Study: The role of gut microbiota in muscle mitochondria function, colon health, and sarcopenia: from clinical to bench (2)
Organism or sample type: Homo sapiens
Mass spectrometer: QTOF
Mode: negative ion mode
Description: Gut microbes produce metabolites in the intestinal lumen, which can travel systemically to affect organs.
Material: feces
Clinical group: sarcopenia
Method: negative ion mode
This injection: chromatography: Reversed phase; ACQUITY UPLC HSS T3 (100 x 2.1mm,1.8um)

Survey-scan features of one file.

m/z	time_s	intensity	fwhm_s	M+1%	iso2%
628.870	8	3.5e2	6	-	-
103.977	17	3.5e2	3	-	-
197.962	26	3.3e2	4	-	-
103.977	31	3.2e2	5	-	-
155.977	32	2.6e2	6	-	-
197.962	34	3.3e2	10	-	-
605.885	34	2.6e2	4	-	-
628.870	35	3.2e2	13	-	-
656.882	38	3.1e2	4	-	-
178.978	41	1.0e3	2	-	-
162.940	41	9.7e2	2	-	-
207.967	41	8.7e2	3	-	-
318.051	41	7.8e2	1	-	-
441.015	41	6.1e2	2	-	-
287.110	42	1.3e3	3	-	-
143.991	42	1.2e3	3	-	-
497.931	42	8.9e2	2	-	-
301.977	42	8.0e2	3	-	-
399.953	42	6.2e2	2	-	-
116.973	42	5.6e2	5	-	-
463.008	42	5.2e2	2	-	-
638.965	42	4.0e2	2	-	-
636.965	42	7.5e2	2	-	-
227.101	42	5.1e2	6	-	-
499.925	42	4.9e2	2	-	-
470.910	42	3.8e2	2	-	-
434.947	43	1.3e3	2	-	-
592.931	43	1.1e3	2	-	-
254.968	43	1.1e3	3	-	-
336.970	43	1.0e3	3	-	-
238.994	43	6.5e2	2	-	-
385.086	43	5.7e2	3	-	-
576.957	43	5.3e2	2	-	-
594.931	43	5.2e2	2	-	-
483.063	43	4.5e2	2	-	-
330.870	43	1.2e3	1	-	-
98.956	43	7.0e2	4	-	-
452.920	43	7.0e2	2	-	-
354.942	43	6.5e2	2	-	-
267.962	44	9.9e2	2	-	-
229.059	44	5.7e2	4	-	-
246.049	44	4.7e2	5	-	-
361.161	44	1.2e3	6	-	-
214.048	44	9.1e2	3	-	-
194.945	44	7.9e2	4	-	-
214.020	44	7.9e2	2	-	-
169.986	44	7.9e2	2	-	-
154.062	44	7.1e2	7	-	-
243.018	45	1.1e3	3	-	-
132.947	45	9.9e2	6	-	-
321.130	45	7.0e2	4	-	-
357.103	45	5.5e2	2	-	-
178.072	45	5.0e2	5	-	-
245.043	45	4.5e2	2	-	-
291.119	45	3.9e2	6	-	-
175.073	45	3.9e2	2	-	-
290.952	45	3.3e2	2	-	-
353.024	45	1.2e3	2	-	-
80.966	45	1.2e3	3	-	-
215.033	45	1.1e3	2	-	-
369.009	45	8.9e2	3	-	-
195.051	45	8.4e2	2	-	-
196.029	45	8.2e2	2	-	-
257.934	45	8.0e2	2	-	-
124.008	45	6.0e2	3	-	-
343.122	45	5.8e2	5	-	-
219.978	45	5.5e2	2	-	-
209.066	45	5.4e2	7	-	-
339.093	45	4.0e2	2	-	-
219.098	45	3.3e2	2	-	-
134.944	45	3.3e2	4	-	-
341.108	46	1.2e3	7	-	-
406.965	46	1.2e3	3	-	-
230.051	46	1.1e3	3	-	-
145.062	46	1.0e3	6	-	-
154.018	46	7.6e2	3	-	-
244.017	46	7.4e2	2	-	-
221.015	46	5.8e2	2	-	-
328.013	46	4.7e2	3	-	-
119.057	46	4.6e2	4	-	-
208.962	46	3.3e2	3	-	-
326.013	46	1.3e3	4	-	-
168.028	46	1.1e3	5	-	-
186.001	46	8.5e2	4	-	-
423.990	46	7.4e2	4	-	-
322.113	46	4.8e2	8	-	-
314.980	46	3.3e2	2	-	-
159.966	47	1.2e3	2	-	-
186.018	47	1.1e3	3	-	-
477.932	47	9.6e2	2	-	-
283.977	47	7.2e2	3	-	-
521.967	47	7.1e2	3	-	-
363.980	47	4.9e2	2	-	-
254.968	47	1.2e3	2	-	-
548.897	47	1.2e3	2	-	-
434.947	47	1.0e3	2	-	-
336.970	47	9.3e2	2	-	-
495.957	47	8.5e2	2	-	-
266.003	47	7.3e2	4	-	-
238.993	47	4.5e2	2	-	-
183.126	48	1.3e3	2	-	-
263.097	48	1.1e3	2	-	-
212.033	48	1.0e3	2	-	-
147.067	48	4.8e2	2	-	-
167.083	48	4.2e2	2	-	-
305.135	48	1.2e3	7	-	-
213.089	48	1.2e3	5	-	-
215.103	48	1.0e3	2	-	-
123.056	48	1.0e3	2	-	-
185.093	48	9.2e2	3	-	-
141.067	48	8.7e2	3	-	-
223.138	48	8.1e2	2	-	-
261.109	48	7.5e2	6	-	-
481.096	48	6.7e2	2	-	-
149.102	48	5.7e2	2	-	-
83.014	48	5.4e2	5	-	-
153.067	48	5.2e2	2	-	-
95.062	48	5.2e2	2	-	-
111.057	48	4.8e2	2	-	-
229.082	49	1.2e3	3	-	-
142.051	49	1.2e3	13	-	-
213.087	49	1.1e3	3	-	-
149.046	49	1.1e3	3	-	-
243.098	49	1.1e3	3	-	-
287.127	49	1.0e3	4	-	-
227.113	49	8.9e2	3	-	-
183.078	49	8.6e2	3	-	-
503.160	49	7.6e2	5	-	-
222.098	49	6.8e2	2	-	-
273.109	49	5.4e2	4	-	-
280.103	49	5.0e2	5	-	-
255.106	49	4.9e2	2	-	-
124.041	49	4.5e2	5	-	-
264.106	49	3.8e2	2	-	-
257.119	49	3.4e2	3	-	-
138.056	49	3.1e2	4	-	-
189.036	49	1.3e3	1	-	-
217.119	49	1.2e3	2	-	-
173.060	49	1.2e3	3	-	-
84.046	49	1.2e3	3	-	-
139.051	49	1.1e3	3	-	-
318.130	49	9.8e2	4	-	-
223.082	49	8.2e2	3	-	-
163.061	49	7.5e2	4	-	-
412.144	49	6.8e2	3	-	-
335.144	49	6.3e2	4	-	-
286.095	49	6.1e2	4	-	-
360.137	49	4.8e2	3	-	-
203.104	49	4.7e2	2	-	-
317.144	49	4.7e2	6	-	-
199.073	49	4.3e2	3	-	-
164.039	49	3.5e2	3	-	-
415.144	50	1.2e3	4	-	-
187.072	50	1.2e3	3	-	-
256.059	50	1.1e3	4	-	-
217.082	50	1.1e3	2	-	-
164.986	50	1.0e3	2	-	-
193.072	50	9.9e2	4	-	-
496.166	50	9.7e2	2	-	-
545.171	50	9.2e2	4	-	-
117.020	50	8.4e2	4	-	-
526.176	50	8.2e2	3	-	-
632.202	50	8.1e2	2	-	-
217.046	50	6.8e2	4	-	-
281.087	50	5.3e2	6	-	-
488.160	50	5.2e2	2	-	-
156.067	50	5.1e2	3	-	-
544.184	50	4.8e2	2	-	-
204.086	50	4.7e2	3	-	-
438.161	50	4.3e2	2	-	-
326.099	50	4.3e2	7	-	-
454.155	50	4.1e2	2	-	-
96.046	50	3.4e2	2	-	-
73.030	50	3.2e2	4	-	-
114.020	50	1.3e3	3	-	-
421.074	50	1.1e3	3	-	-
647.202	50	1.0e3	3	36	-
175.026	50	1.0e3	3	-	-
451.121	50	1.0e3	3	-	-
112.041	50	9.8e2	3	-	-
325.113	50	9.5e2	4	-	-
216.088	50	9.4e2	4	-	-
413.128	50	8.6e2	4	-	-
440.175	50	8.1e2	2	-	-
105.019	50	7.9e2	4	-	-
274.098	50	7.6e2	2	-	-
93.046	50	6.5e2	3	-	-
211.027	50	6.2e2	4	-	-
195.051	50	5.9e2	2	-	-
405.113	50	5.3e2	2	-	-
299.134	50	4.8e2	3	-	-
515.159	50	4.6e2	3	-	-
498.144	50	4.6e2	2	-	-
809.253	50	4.5e2	2	-	-
513.146	50	3.7e2	2	-	-
347.103	50	3.5e2	3	-	-
364.122	50	3.4e2	2	-	-
443.138	50	3.4e2	3	-	-
182.046	50	3.1e2	3	-	-
289.140	51	1.3e3	3	-	-
